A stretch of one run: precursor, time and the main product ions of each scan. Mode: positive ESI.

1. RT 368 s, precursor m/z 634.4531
m_z = { 504.388, 568.477, 574.593, 599.428, 616.499, 617.453 };
relInt = { 45, 49, 35, 999, 86, 651 };

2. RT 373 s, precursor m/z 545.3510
m_z = { 313.177, 372.229, 415.195, 478.301, 483.496, 487.145, 509.873, 510.593, 527.203, 528.275 };
relInt = { 119, 110, 137, 391, 126, 267, 115, 129, 999, 368 };

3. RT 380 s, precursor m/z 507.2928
m_z = { 399.984, 400.756, 406.285, 414.780, 447.166, 449.299, 488.338, 489.343, 490.238, 498.751 };
relInt = { 304, 62, 67, 999, 32, 43, 58, 193, 32, 178 };

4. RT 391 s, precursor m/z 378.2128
m_z = { 97.110, 99.127, 101.063, 113.115, 115.089, 123.034, 157.172, 248.063, 360.331, 361.227 };
relInt = { 623, 452, 410, 290, 608, 328, 323, 472, 999, 634 };

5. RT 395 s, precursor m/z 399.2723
m_z = { 125.126, 171.146, 199.103, 227.221, 257.181, 299.164, 299.788, 313.232, 363.315, 381.261 };
relInt = { 29, 183, 158, 34, 44, 999, 26, 49, 39, 109 };

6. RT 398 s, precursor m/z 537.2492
m_z = { 304.904, 322.915, 339.251, 340.254, 360.839, 419.853, 435.848, 436.854, 453.859, 478.866 };
relInt = { 155, 223, 66, 67, 70, 514, 115, 67, 102, 999 };

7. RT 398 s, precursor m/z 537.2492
m_z = { 340.308, 407.313, 420.031, 477.121, 477.906, 479.137, 491.426, 501.516, 519.336, 520.264 };
relInt = { 159, 123, 266, 261, 241, 757, 97, 130, 999, 306 };

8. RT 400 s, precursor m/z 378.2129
m_z = { 97.117, 99.048, 113.094, 115.147, 123.160, 141.149, 142.181, 248.110, 360.346, 361.263 };
relInt = { 417, 412, 241, 288, 258, 248, 253, 375, 999, 601 };

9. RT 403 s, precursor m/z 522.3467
m_z = { 184.061, 185.063, 186.050, 502.380, 503.522, 504.384, 505.292 };
relInt = { 699, 323, 212, 32, 82, 999, 27 };

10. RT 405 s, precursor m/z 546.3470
m_z = { 184.103, 185.086, 186.075, 526.467, 527.440, 528.410, 529.418 };
relInt = { 264, 92, 37, 43, 655, 999, 233 };

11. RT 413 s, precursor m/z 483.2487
m_z = { 104.107, 105.110, 146.982, 184.074, 185.077, 337.274, 439.223, 464.314, 465.318, 483.249 };
relInt = { 319, 19, 230, 813, 49, 110, 28, 89, 19, 999 };

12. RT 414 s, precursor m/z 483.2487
m_z = { 104.114, 146.968, 184.097, 185.067, 337.312, 359.324, 439.337, 464.391, 465.370 };
relInt = { 147, 51, 331, 24, 28, 44, 21, 999, 481 };

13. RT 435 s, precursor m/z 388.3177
m_z = { 137.078, 269.273, 343.198, 352.650, 353.323, 370.328, 371.234 };
relInt = { 21, 21, 34, 31, 74, 166, 999 };

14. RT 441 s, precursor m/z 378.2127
m_z = { 97.122, 99.057, 113.074, 115.158, 123.155, 141.036, 157.078, 248.241, 360.345, 361.206 };
relInt = { 298, 667, 354, 525, 407, 283, 281, 400, 999, 732 };

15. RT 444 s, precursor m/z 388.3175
m_z = { 169.199, 255.110, 267.158, 269.195, 311.201, 328.292, 343.255, 353.283, 370.224, 371.212 };
relInt = { 26, 50, 24, 59, 38, 27, 47, 70, 139, 999 };

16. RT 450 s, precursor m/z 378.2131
m_z = { 97.130, 99.058, 113.097, 115.154, 157.068, 248.181, 320.929, 321.995, 360.308, 361.281 };
relInt = { 194, 242, 196, 227, 176, 191, 299, 999, 661, 371 };

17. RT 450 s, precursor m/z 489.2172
m_z = { 377.059, 433.092, 471.338 };
relInt = { 470, 999, 23 };

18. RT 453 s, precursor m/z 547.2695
m_z = { 104.107, 146.982, 184.074, 185.077, 340.294, 341.298, 487.272, 488.274, 528.347, 529.343 };
relInt = { 439, 152, 999, 64, 44, 75, 130, 47, 60, 51 };

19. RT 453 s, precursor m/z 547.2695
m_z = { 184.158, 470.314, 486.359, 487.348, 488.409, 511.436, 512.435, 528.508, 529.452, 530.456 };
relInt = { 185, 42, 95, 493, 90, 95, 40, 469, 999, 298 };

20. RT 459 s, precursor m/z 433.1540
m_z = { 215.102, 223.071, 244.979, 271.274, 279.108, 321.025, 335.168, 377.092, 415.362, 433.152 };
relInt = { 40, 30, 34, 37, 108, 112, 326, 435, 46, 999 };

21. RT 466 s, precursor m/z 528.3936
m_z = { 184.085, 510.439, 511.418 };
relInt = { 312, 999, 190 };

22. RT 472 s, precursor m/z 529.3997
m_z = { 104.107, 105.110, 184.074, 185.077, 347.337, 512.393 };
relInt = { 376, 87, 999, 205, 23, 105 };

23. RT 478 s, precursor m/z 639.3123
m_z = { 337.024, 338.028, 393.087, 394.091, 395.092, 526.185, 527.188, 582.247, 583.250, 639.313 };
relInt = { 29, 30, 40, 79, 71, 147, 300, 234, 999, 151 };

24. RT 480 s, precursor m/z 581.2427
m_z = { 525.390, 526.178 };
relInt = { 999, 841 };

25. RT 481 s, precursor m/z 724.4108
m_z = { 323.268, 608.343, 620.848, 664.466, 671.434, 680.613, 688.459, 705.964, 706.858, 707.734 };
relInt = { 279, 262, 293, 513, 268, 411, 370, 315, 999, 622 };

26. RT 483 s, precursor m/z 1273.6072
m_z = { 326.111, 393.085, 462.962, 525.181, 550.795, 581.244, 637.308, 709.095, 736.643, 745.685 };
relInt = { 51, 78, 47, 280, 47, 999, 189, 52, 48, 51 };

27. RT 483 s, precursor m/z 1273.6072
m_z = { 525.216, 581.276, 637.353 };
relInt = { 106, 351, 999 };

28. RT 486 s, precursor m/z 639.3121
m_z = { 338.027, 393.087, 394.090, 395.093, 471.125, 526.185, 527.187, 582.247, 583.250, 639.312 };
relInt = { 28, 49, 82, 68, 27, 143, 318, 226, 999, 151 };

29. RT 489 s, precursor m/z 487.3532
m_z = { 346.379, 426.353, 469.395 };
relInt = { 209, 38, 999 };

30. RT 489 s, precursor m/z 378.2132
m_z = { 97.118, 99.068, 111.018, 115.046, 123.071, 157.070, 248.216, 318.199, 360.238, 361.200 };
relInt = { 268, 355, 288, 349, 193, 298, 338, 195, 830, 999 };

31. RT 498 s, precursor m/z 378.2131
m_z = { 97.065, 99.044, 113.060, 115.075, 123.081, 141.091, 142.099, 318.210, 319.195, 337.205 };
relInt = { 91, 72, 35, 45, 44, 46, 37, 36, 999, 69 };

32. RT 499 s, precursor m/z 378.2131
m_z = { 99.039, 111.052, 113.081, 115.104, 123.124, 157.034, 248.192, 319.192, 360.251, 361.211 };
relInt = { 125, 75, 105, 97, 95, 112, 105, 999, 320, 183 };

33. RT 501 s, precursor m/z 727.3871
m_z = { 425.274, 481.201, 597.385, 639.540, 651.505, 667.534, 669.428, 691.595, 709.339, 710.581 };
relInt = { 32, 33, 87, 29, 38, 76, 999, 31, 86, 30 };

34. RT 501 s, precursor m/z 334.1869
m_z = { 97.096, 109.146, 113.081, 167.056, 169.152, 171.127, 215.140, 299.147, 316.227, 317.196 };
relInt = { 318, 143, 156, 137, 260, 247, 141, 259, 587, 999 };

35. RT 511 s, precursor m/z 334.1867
m_z = { 101.103, 113.037, 115.095, 157.120, 169.156, 171.052, 273.947, 299.213, 316.240, 317.246 };
relInt = { 232, 171, 157, 182, 235, 215, 167, 197, 494, 999 };

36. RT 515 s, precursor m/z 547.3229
m_z = { 396.234, 415.410, 417.322, 433.355, 487.291, 489.403, 511.531, 528.548, 529.463, 530.374 };
relInt = { 74, 73, 71, 218, 166, 59, 89, 83, 999, 156 };

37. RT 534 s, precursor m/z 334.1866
m_z = { 99.070, 109.105, 113.136, 115.124, 149.075, 169.205, 274.245, 299.116, 316.307, 317.188 };
relInt = { 204, 156, 189, 211, 209, 305, 243, 211, 644, 999 };

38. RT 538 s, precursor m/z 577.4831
m_z = { 279.195, 375.383, 391.352, 419.354, 433.338, 523.490, 541.460, 558.668, 559.506, 577.477 };
relInt = { 70, 89, 54, 44, 46, 67, 314, 59, 999, 754 };

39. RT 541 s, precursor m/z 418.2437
m_z = { 319.215, 331.378, 359.262, 361.168, 363.186, 373.256, 383.291, 384.273, 401.287, 402.270 };
relInt = { 62, 56, 157, 99, 125, 81, 152, 75, 999, 366 };

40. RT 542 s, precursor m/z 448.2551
m_z = { 115.151, 141.142, 169.095, 289.290, 290.220, 318.139, 413.244, 429.362, 430.392, 431.222 };
relInt = { 158, 247, 256, 215, 185, 344, 342, 152, 630, 999 };

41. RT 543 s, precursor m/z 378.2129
m_z = { 97.131, 99.004, 113.062, 115.017, 123.073, 157.060, 248.177, 318.186, 360.167, 361.215 };
relInt = { 338, 435, 211, 416, 207, 387, 318, 333, 999, 596 };

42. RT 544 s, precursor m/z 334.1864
m_z = { 97.123, 101.109, 113.130, 115.136, 149.081, 169.161, 171.065, 299.188, 316.189, 317.130 };
relInt = { 283, 210, 210, 240, 249, 313, 197, 165, 424, 999 };

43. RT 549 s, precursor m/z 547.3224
m_z = { 487.325, 488.267 };
relInt = { 999, 285 };

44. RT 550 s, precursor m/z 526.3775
m_z = { 184.061, 185.054, 186.157, 506.398, 507.432, 508.405 };
relInt = { 278, 93, 50, 36, 506, 999 };

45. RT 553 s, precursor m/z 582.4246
m_z = { 283.278, 523.522, 524.379, 525.020, 526.174, 564.504, 565.435 };
relInt = { 113, 31, 999, 60, 42, 69, 821 };

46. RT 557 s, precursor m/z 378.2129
m_z = { 97.036, 99.043, 113.144, 115.071, 157.051, 248.164, 318.134, 343.169, 360.292, 361.157 };
relInt = { 417, 589, 278, 440, 348, 414, 279, 352, 928, 999 };

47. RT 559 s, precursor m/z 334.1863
m_z = { 97.120, 99.138, 101.117, 109.099, 115.109, 171.080, 215.218, 299.240, 316.285, 317.134 };
relInt = { 278, 239, 274, 225, 242, 366, 235, 272, 934, 999 };

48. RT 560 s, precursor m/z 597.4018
m_z = { 219.145, 524.274, 578.753, 579.656, 580.354 };
relInt = { 999, 44, 23, 107, 176 };

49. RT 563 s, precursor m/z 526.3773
m_z = { 184.048, 185.003, 186.046, 283.289, 490.534, 506.418, 507.425, 508.388, 509.399 };
relInt = { 156, 57, 48, 20, 21, 29, 60, 999, 165 };

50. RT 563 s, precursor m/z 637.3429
m_z = { 165.031, 229.099, 241.063, 297.126, 353.188, 525.152, 525.222, 581.203, 581.284, 637.343 };
relInt = { 173, 31, 83, 137, 999, 32, 246, 53, 887, 759 };

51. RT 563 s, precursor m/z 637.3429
m_z = { 353.182, 525.201, 581.274 };
relInt = { 101, 47, 999 };

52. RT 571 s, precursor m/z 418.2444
m_z = { 123.080, 181.017, 319.202, 331.331, 359.253, 361.228, 363.146, 383.418, 401.274, 402.304 };
relInt = { 75, 87, 72, 85, 129, 75, 143, 75, 999, 320 };

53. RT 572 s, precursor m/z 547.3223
m_z = { 417.283, 459.185, 487.338, 488.252, 489.187, 501.403, 512.367, 528.578, 529.402, 530.353 };
relInt = { 163, 155, 305, 145, 144, 82, 69, 203, 999, 334 };

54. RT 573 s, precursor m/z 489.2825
m_z = { 359.192, 401.271, 429.167, 431.201, 445.413, 453.290, 470.317, 471.393, 472.271, 480.771 };
relInt = { 98, 101, 148, 138, 143, 123, 93, 999, 386, 392 };

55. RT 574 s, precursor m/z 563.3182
m_z = { 432.668, 433.385, 449.252, 475.276, 503.430, 505.245, 527.563, 544.490, 545.417, 546.279 };
relInt = { 99, 145, 104, 141, 258, 164, 143, 562, 999, 194 };

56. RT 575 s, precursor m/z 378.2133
m_z = { 97.127, 99.105, 101.126, 113.117, 115.111, 123.119, 157.086, 248.266, 360.291, 361.177 };
relInt = { 367, 528, 194, 336, 453, 309, 266, 186, 999, 923 };

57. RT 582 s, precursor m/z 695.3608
m_z = { 391.169, 437.246, 451.197, 565.370, 607.408, 635.375, 637.335, 659.398, 677.505, 678.421 };
relInt = { 215, 214, 225, 381, 222, 732, 541, 379, 999, 240 };

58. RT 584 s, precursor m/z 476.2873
m_z = { 283.252, 363.287, 417.280, 419.262, 431.356, 433.329, 441.336, 458.556, 459.406, 460.305 };
relInt = { 214, 66, 202, 117, 107, 71, 310, 102, 999, 307 };

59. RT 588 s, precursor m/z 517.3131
m_z = { 293.192, 387.210, 429.298, 457.221, 459.262, 471.357, 481.489, 482.398, 499.378, 500.297 };
relInt = { 465, 156, 107, 285, 119, 103, 134, 133, 999, 263 };

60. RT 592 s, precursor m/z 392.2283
m_z = { 97.079, 99.114, 149.082, 156.949, 280.100, 332.199, 356.372, 357.229, 374.303, 375.183 };
relInt = { 168, 232, 350, 272, 221, 187, 139, 325, 817, 999 };

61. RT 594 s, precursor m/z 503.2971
m_z = { 309.245, 373.349, 443.354, 445.215, 449.342, 457.340, 459.057, 467.397, 485.400, 486.284 };
relInt = { 87, 52, 125, 47, 61, 53, 51, 548, 999, 230 };

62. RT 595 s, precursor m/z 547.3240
m_z = { 417.286, 459.320, 487.324, 489.341, 511.477, 512.366, 528.449, 529.413, 530.303, 538.553 };
relInt = { 169, 154, 309, 168, 107, 126, 186, 999, 636, 106 };

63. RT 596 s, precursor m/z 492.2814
m_z = { 113.138, 123.025, 157.147, 362.248, 432.142, 434.358, 457.240, 473.490, 474.422, 475.306 };
relInt = { 130, 152, 125, 336, 341, 128, 282, 310, 999, 801 };

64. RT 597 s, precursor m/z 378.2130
m_z = { 97.117, 101.083, 113.120, 115.154, 141.109, 157.147, 248.125, 343.173, 360.311, 361.124 };
relInt = { 463, 243, 388, 389, 235, 277, 340, 220, 999, 741 };

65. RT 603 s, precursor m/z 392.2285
m_z = { 99.036, 113.119, 149.101, 157.044, 279.181, 280.212, 356.224, 357.218, 374.240, 375.190 };
relInt = { 225, 217, 253, 253, 178, 224, 136, 278, 804, 999 };

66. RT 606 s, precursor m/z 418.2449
m_z = { 331.336, 359.262, 361.210, 363.253, 373.320, 383.272, 384.292, 391.321, 401.303, 402.244 };
relInt = { 59, 131, 107, 132, 65, 80, 68, 66, 999, 240 };

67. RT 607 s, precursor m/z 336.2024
m_z = { 97.065, 110.970, 123.080, 137.096, 164.107, 204.138, 222.149, 318.169, 318.211, 318.245 };
relInt = { 446, 372, 610, 461, 620, 482, 999, 388, 976, 806 };

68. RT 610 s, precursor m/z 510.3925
m_z = { 104.088, 184.125, 433.420, 450.247, 451.372, 452.301, 465.322, 474.342, 492.338, 493.368 };
relInt = { 311, 57, 57, 112, 49, 32, 38, 30, 200, 999 };

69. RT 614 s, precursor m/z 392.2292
m_z = { 99.063, 113.114, 148.912, 157.125, 279.246, 280.138, 357.188, 374.293, 375.217, 392.228 };
relInt = { 142, 141, 117, 115, 119, 179, 159, 500, 613, 999 };

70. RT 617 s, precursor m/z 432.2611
m_z = { 320.769, 345.246, 373.204, 375.212, 387.336, 397.244, 398.240, 405.264, 415.365, 416.250 };
relInt = { 50, 51, 129, 64, 53, 118, 80, 96, 999, 701 };

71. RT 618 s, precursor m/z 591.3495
m_z = { 403.239, 461.333, 503.513, 517.352, 531.375, 533.366, 555.582, 556.391, 573.484, 574.409 };
relInt = { 85, 201, 101, 73, 205, 196, 101, 81, 999, 305 };

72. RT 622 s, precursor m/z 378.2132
m_z = { 99.054, 101.067, 111.145, 113.020, 115.157, 141.108, 157.027, 248.210, 360.238, 361.168 };
relInt = { 557, 320, 311, 426, 447, 218, 259, 283, 722, 999 };

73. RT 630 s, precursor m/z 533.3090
m_z = { 279.290, 403.238, 473.228, 487.476, 497.423, 498.342, 514.762, 515.451, 516.279, 524.874 };
relInt = { 58, 97, 172, 66, 451, 69, 92, 999, 169, 234 };

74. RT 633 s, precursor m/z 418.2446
m_z = { 307.227, 331.317, 359.143, 361.162, 363.165, 373.265, 377.211, 383.343, 401.261, 402.201 };
relInt = { 67, 83, 168, 123, 147, 92, 66, 90, 999, 244 };

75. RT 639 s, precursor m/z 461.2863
m_z = { 141.114, 289.087, 321.326, 401.332, 403.242, 405.205, 415.404, 425.349, 443.326, 444.240 };
relInt = { 83, 93, 62, 142, 115, 82, 85, 105, 999, 349 };

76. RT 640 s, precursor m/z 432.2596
m_z = { 312.380, 313.253, 321.028, 373.116, 375.159, 387.340, 397.319, 398.316, 415.306, 416.221 };
relInt = { 57, 88, 89, 81, 60, 54, 95, 93, 999, 539 };

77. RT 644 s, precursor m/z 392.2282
m_z = { 99.098, 113.145, 148.976, 157.119, 279.110, 280.222, 357.166, 373.687, 374.391, 375.199 };
relInt = { 167, 252, 342, 168, 210, 314, 327, 197, 699, 999 };

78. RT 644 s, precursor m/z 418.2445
m_z = { 275.116, 331.344, 359.147, 361.136, 363.168, 373.322, 375.221, 383.255, 401.270, 402.218 };
relInt = { 73, 123, 194, 103, 159, 120, 80, 140, 999, 305 };

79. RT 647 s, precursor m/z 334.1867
m_z = { 97.112, 99.121, 101.052, 115.030, 157.144, 169.168, 171.196, 215.088, 316.257, 317.192 };
relInt = { 206, 125, 167, 170, 153, 182, 166, 129, 489, 999 };

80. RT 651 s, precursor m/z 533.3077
m_z = { 403.247, 473.323, 475.256, 487.491, 497.387, 498.294, 514.759, 515.460, 516.397, 524.947 };
relInt = { 98, 140, 85, 63, 418, 72, 81, 999, 180, 175 };

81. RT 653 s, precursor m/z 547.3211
m_z = { 417.277, 433.413, 459.279, 487.367, 489.219, 503.318, 512.350, 528.674, 529.500, 530.353 };
relInt = { 127, 64, 101, 209, 133, 75, 75, 416, 999, 285 };

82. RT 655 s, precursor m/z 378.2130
m_z = { 97.022, 99.076, 101.091, 111.074, 115.004, 141.045, 157.072, 248.133, 360.311, 361.152 };
relInt = { 327, 335, 221, 204, 454, 286, 395, 304, 999, 629 };

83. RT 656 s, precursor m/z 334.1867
m_z = { 97.132, 113.098, 123.131, 167.050, 169.144, 171.126, 215.221, 299.169, 316.170, 317.260 };
relInt = { 327, 278, 146, 152, 244, 343, 183, 168, 657, 999 };

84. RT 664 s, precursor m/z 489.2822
m_z = { 377.189, 401.261, 415.036, 429.187, 445.265, 453.410, 454.364, 471.376, 472.365, 480.860 };
relInt = { 175, 145, 155, 200, 125, 119, 155, 999, 401, 462 };

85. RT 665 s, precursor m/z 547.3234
m_z = { 417.221, 459.232, 487.334, 489.316, 503.407, 511.421, 512.375, 528.623, 529.494, 530.436 };
relInt = { 153, 82, 238, 99, 90, 139, 95, 276, 999, 374 };

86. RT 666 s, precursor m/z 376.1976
m_z = { 97.116, 99.059, 113.044, 123.064, 157.041, 169.103, 341.282, 357.328, 358.254, 359.134 };
relInt = { 122, 430, 135, 89, 625, 105, 360, 86, 358, 999 };

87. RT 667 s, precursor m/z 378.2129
m_z = { 99.016, 101.102, 111.085, 113.148, 115.141, 157.113, 248.191, 318.147, 360.229, 361.200 };
relInt = { 999, 410, 377, 356, 565, 356, 466, 460, 766, 983 };

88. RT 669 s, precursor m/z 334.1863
m_z = { 97.119, 99.040, 113.099, 123.102, 157.061, 169.122, 171.099, 215.066, 316.147, 317.218 };
relInt = { 311, 194, 173, 180, 228, 160, 226, 179, 746, 999 };

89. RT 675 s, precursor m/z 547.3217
m_z = { 417.202, 459.331, 487.316, 489.303, 503.269, 511.373, 512.339, 528.426, 529.397, 530.283 };
relInt = { 221, 140, 265, 119, 87, 103, 100, 229, 999, 425 };

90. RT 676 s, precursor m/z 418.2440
m_z = { 331.174, 359.437, 361.289, 363.186, 373.052, 376.293, 378.414, 383.147, 401.205, 402.216 };
relInt = { 106, 999, 86, 112, 84, 82, 201, 104, 601, 251 };

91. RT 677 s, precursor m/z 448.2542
m_z = { 99.046, 115.043, 141.065, 169.146, 318.217, 371.118, 413.113, 429.405, 430.409, 431.224 };
relInt = { 173, 148, 147, 204, 334, 184, 306, 166, 500, 999 };

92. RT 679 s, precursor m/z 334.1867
m_z = { 97.084, 99.131, 101.132, 115.123, 149.153, 170.969, 215.172, 274.213, 316.152, 317.123 };
relInt = { 248, 220, 298, 204, 164, 356, 174, 199, 799, 999 };

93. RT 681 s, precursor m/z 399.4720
m_z = { 98.984, 101.096, 123.042, 143.011, 199.073, 209.079, 243.100, 267.122, 299.163, 381.318 };
relInt = { 43, 97, 63, 114, 999, 41, 50, 73, 327, 48 };

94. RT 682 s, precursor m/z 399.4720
m_z = { 199.055, 255.243, 267.080, 269.129, 299.142, 311.229, 339.181, 353.310, 381.238 };
relInt = { 138, 24, 26, 24, 999, 65, 30, 30, 110 };

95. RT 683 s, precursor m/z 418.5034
m_z = { 123.064, 180.075, 331.320, 341.171, 359.406, 376.415, 383.318, 386.395, 400.309, 401.310 };
relInt = { 76, 109, 113, 149, 771, 411, 216, 103, 345, 999 };

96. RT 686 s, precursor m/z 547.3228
m_z = { 295.170, 417.118, 459.299, 487.387, 489.356, 503.421, 512.254, 528.443, 529.394, 530.263 };
relInt = { 83, 165, 99, 205, 135, 81, 106, 221, 999, 293 };

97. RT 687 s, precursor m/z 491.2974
m_z = { 403.240, 417.295, 431.264, 433.313, 445.410, 447.428, 455.350, 456.397, 473.292, 474.253 };
relInt = { 196, 75, 235, 121, 97, 107, 135, 73, 999, 308 };

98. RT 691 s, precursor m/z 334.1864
m_z = { 113.083, 115.054, 157.029, 169.047, 171.121, 204.161, 215.132, 299.094, 316.303, 317.155 };
relInt = { 285, 192, 229, 215, 390, 203, 260, 263, 756, 999 };

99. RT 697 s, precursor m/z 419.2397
m_z = { 195.195, 331.323, 359.150, 361.199, 363.177, 373.406, 375.277, 383.253, 401.284, 402.243 };
relInt = { 102, 136, 195, 122, 179, 79, 126, 134, 999, 377 };

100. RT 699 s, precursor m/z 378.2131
m_z = { 99.086, 113.125, 115.088, 123.099, 157.094, 248.215, 318.120, 360.269, 361.170, 378.212 };
relInt = { 286, 181, 169, 161, 251, 162, 163, 401, 538, 999 };

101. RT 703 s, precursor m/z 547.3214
m_z = { 415.287, 417.253, 459.452, 487.259, 489.288, 511.460, 512.374, 528.562, 529.443, 530.405 };
relInt = { 73, 169, 79, 203, 144, 88, 88, 185, 999, 297 };

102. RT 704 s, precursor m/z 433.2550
m_z = { 303.174, 320.845, 345.199, 373.141, 375.228, 391.331, 397.396, 414.333, 415.343, 416.236 };
relInt = { 76, 85, 124, 197, 78, 59, 84, 89, 999, 711 };

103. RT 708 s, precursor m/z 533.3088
m_z = { 403.354, 417.361, 445.348, 473.433, 475.222, 497.541, 514.827, 515.492, 516.335, 524.808 };
relInt = { 134, 84, 90, 181, 183, 236, 210, 999, 257, 268 };

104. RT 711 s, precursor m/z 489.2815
m_z = { 317.109, 359.235, 377.062, 401.234, 429.199, 431.342, 470.455, 471.399, 472.344, 480.795 };
relInt = { 366, 128, 686, 161, 181, 151, 114, 999, 430, 434 };

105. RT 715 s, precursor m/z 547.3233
m_z = { 417.248, 459.168, 487.394, 489.294, 503.396, 511.285, 512.310, 528.466, 529.459, 530.334 };
relInt = { 137, 77, 156, 115, 56, 93, 85, 181, 999, 251 };

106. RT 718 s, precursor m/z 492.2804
m_z = { 113.102, 157.126, 362.268, 432.362, 457.332, 464.521, 473.455, 474.392, 475.338, 483.544 };
relInt = { 154, 138, 275, 247, 197, 135, 185, 999, 674, 159 };

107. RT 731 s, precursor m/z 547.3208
m_z = { 295.314, 417.227, 459.257, 487.158, 489.279, 511.475, 512.196, 528.543, 529.430, 530.286 };
relInt = { 95, 231, 89, 159, 112, 93, 92, 220, 999, 423 };

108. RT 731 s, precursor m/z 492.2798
m_z = { 113.088, 123.063, 362.115, 415.286, 432.317, 457.383, 473.465, 474.416, 475.238, 484.010 };
relInt = { 159, 188, 328, 116, 391, 255, 213, 999, 778, 144 };

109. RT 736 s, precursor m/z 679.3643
m_z = { 239.078, 249.087, 377.277, 589.579, 621.453, 623.435, 633.486, 635.348, 661.548, 662.342 };
relInt = { 348, 545, 792, 332, 329, 481, 600, 668, 691, 999 };

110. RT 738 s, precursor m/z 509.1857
m_z = { 223.061, 279.112, 397.065, 453.120, 453.962, 509.185 };
relInt = { 111, 80, 42, 999, 25, 574 };

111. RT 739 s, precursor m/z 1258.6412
m_z = { 640.196, 739.466, 988.591, 1014.594, 1041.763, 1160.770, 1198.237, 1200.689, 1214.616, 1240.628 };
relInt = { 419, 559, 298, 288, 436, 317, 360, 301, 431, 999 };

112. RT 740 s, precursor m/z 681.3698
m_z = { 262.270, 263.124, 500.514, 501.582, 551.413, 593.418, 621.305, 622.389, 639.516, 663.482 };
relInt = { 138, 67, 144, 134, 105, 65, 486, 999, 215, 71 };

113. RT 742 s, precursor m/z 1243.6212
m_z = { 509.237, 510.212, 566.193, 621.309, 622.295, 623.303 };
relInt = { 26, 22, 36, 574, 999, 624 };

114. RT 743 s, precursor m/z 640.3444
m_z = { 388.289, 433.033, 434.233, 519.214, 580.394, 582.469, 583.484, 584.320, 622.610, 623.431 };
relInt = { 40, 87, 103, 37, 63, 43, 38, 183, 158, 999 };

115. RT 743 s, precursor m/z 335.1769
m_z = { 213.214, 215.168, 223.032, 243.158, 271.198, 277.078, 279.100, 281.191, 291.250, 317.188 };
relInt = { 94, 39, 252, 572, 371, 151, 999, 58, 40, 136 };

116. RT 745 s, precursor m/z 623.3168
m_z = { 147.117, 244.998, 295.109, 377.092, 378.095, 433.155, 434.158, 435.161, 510.192, 623.318 };
relInt = { 65, 49, 26, 46, 51, 293, 442, 121, 27, 999 };

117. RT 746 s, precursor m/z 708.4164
m_z = { 387.266, 481.382, 578.368, 621.376, 639.503, 648.506, 663.820, 673.390, 690.492, 691.574 };
relInt = { 289, 370, 343, 999, 313, 642, 301, 493, 556, 487 };

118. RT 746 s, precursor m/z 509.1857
m_z = { 223.035, 279.121, 397.127, 453.119, 454.143 };
relInt = { 117, 87, 36, 999, 20 };

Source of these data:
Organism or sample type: Homo sapiens
Instrument: LTQ Velos ETD
Sample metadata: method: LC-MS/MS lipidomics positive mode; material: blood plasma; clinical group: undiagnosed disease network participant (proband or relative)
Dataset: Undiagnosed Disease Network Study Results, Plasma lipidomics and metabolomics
